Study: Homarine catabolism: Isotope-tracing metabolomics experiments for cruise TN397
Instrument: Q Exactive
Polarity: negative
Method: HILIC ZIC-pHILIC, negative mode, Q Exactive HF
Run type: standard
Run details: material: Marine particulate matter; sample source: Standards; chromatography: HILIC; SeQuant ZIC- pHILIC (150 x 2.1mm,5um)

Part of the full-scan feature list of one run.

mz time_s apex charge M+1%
90.009 1366 5.2e5 - -
183.067 1366 7.6e4 - -
96.976 1366 5.6e4 - -
214.081 1367 1.0e5 - -
199.062 1367 9.9e4 - -
107.037 1367 7.8e4 - -
203.093 1367 7.7e4 - -
155.036 1367 6.1e4 - -
169.051 1367 5.4e4 - -
188.094 1367 4.9e4 - -
241.084 1367 4.2e4 - -
119.024 1368 2.7e5 - -
84.044 1369 7.5e4 - -
61.037 1369 6.8e4 - -
158.072 1369 5.4e4 - -
207.088 1369 5.3e4 - -
217.073 1369 5.3e4 - -
226.874 1369 4.0e4 - -
124.051 1370 4.8e5 - -
89.013 1370 2.2e5 - -
133.040 1370 1.7e5 - -
244.084 1370 4.9e4 - -
199.073 1370 4.4e4 - -
192.077 1370 4.3e4 - -
61.027 1371 9.6e4 - -
196.062 1371 4.2e4 - -
90.009 1372 5.0e5 - -
61.004 1372 9.1e4 - -
164.057 1372 4.2e4 - -
124.014 1372 4.0e4 - -
181.073 1372 3.9e4 - -
103.014 1372 3.8e4 - -
99.055 1373 6.3e4 - -
125.054 1373 4.5e4 - -
151.070 1373 4.4e4 - -
178.073 1373 3.7e4 - -
170.047 1373 3.7e4 - -
194.057 1374 3.7e4 - -
61.017 1376 2.9e5 - -
176.082 1378 5.2e4 - -
149.083 1378 3.7e4 - -
121.040 1379 4.0e5 - -
128.046 1379 3.7e4 - -
110.024 1380 1.4e5 - -
61.027 1382 9.9e4 - -
61.002 1383 2.5e5 - -
208.950 1383 6.8e4 - -
99.027 1383 4.8e4 - -
121.059 1383 4.7e4 - -
132.039 1383 4.5e4 - -
143.071 1383 4.2e4 - -
113.023 1383 4.0e4 - -
111.055 1384 4.2e5 - -
213.074 1384 6.2e4 - -
124.051 1385 4.6e5 - -
94.992 1385 2.0e5 - -
192.041 1385 4.2e4 - -
155.035 1387 5.1e4 - -
164.057 1387 4.9e4 - -
207.088 1387 4.8e4 - -
219.088 1387 4.6e4 - -
133.984 1388 1.9e5 - -
87.019 1388 1.4e5 - -
200.094 1388 4.2e4 - -
185.046 1389 6.9e4 - -
61.001 1390 3.1e5 - -
210.078 1390 4.1e4 - -
170.046 1390 3.7e4 - -
148.062 1390 3.9e4 - -
117.003 1391 4.6e4 - -
214.081 1392 6.5e4 - -
131.991 1392 6.0e4 - -
164.065 1392 5.3e4 - -
171.138 1393 5.5e4 - -
93.000 1393 5.2e4 - -
61.036 1394 9.2e4 - -
142.061 1395 4.2e4 - -
134.981 1396 2.3e5 - -
124.059 1398 4.0e4 - -
178.073 1400 5.2e4 - -
188.046 1400 5.0e4 - -
103.014 1400 4.4e4 - -
113.035 1401 4.0e5 - -
196.072 1401 4.9e4 - -
144.020 1402 5.4e4 - -
225.089 1402 3.7e4 - -
132.030 1402 3.6e4 - -
163.025 1402 5.5e4 - -
226.073 1402 4.9e4 - -
165.030 1402 4.6e4 - -
139.062 1402 4.6e4 - -
153.041 1403 4.9e4 - -
166.025 1403 3.6e4 - -
147.056 1404 8.3e4 - -
61.988 1404 7.5e4 - -
200.094 1404 6.5e4 - -
164.065 1404 6.5e4 - -
183.067 1404 6.4e4 - -
132.039 1404 5.2e4 - -
143.035 1405 7.5e4 - -
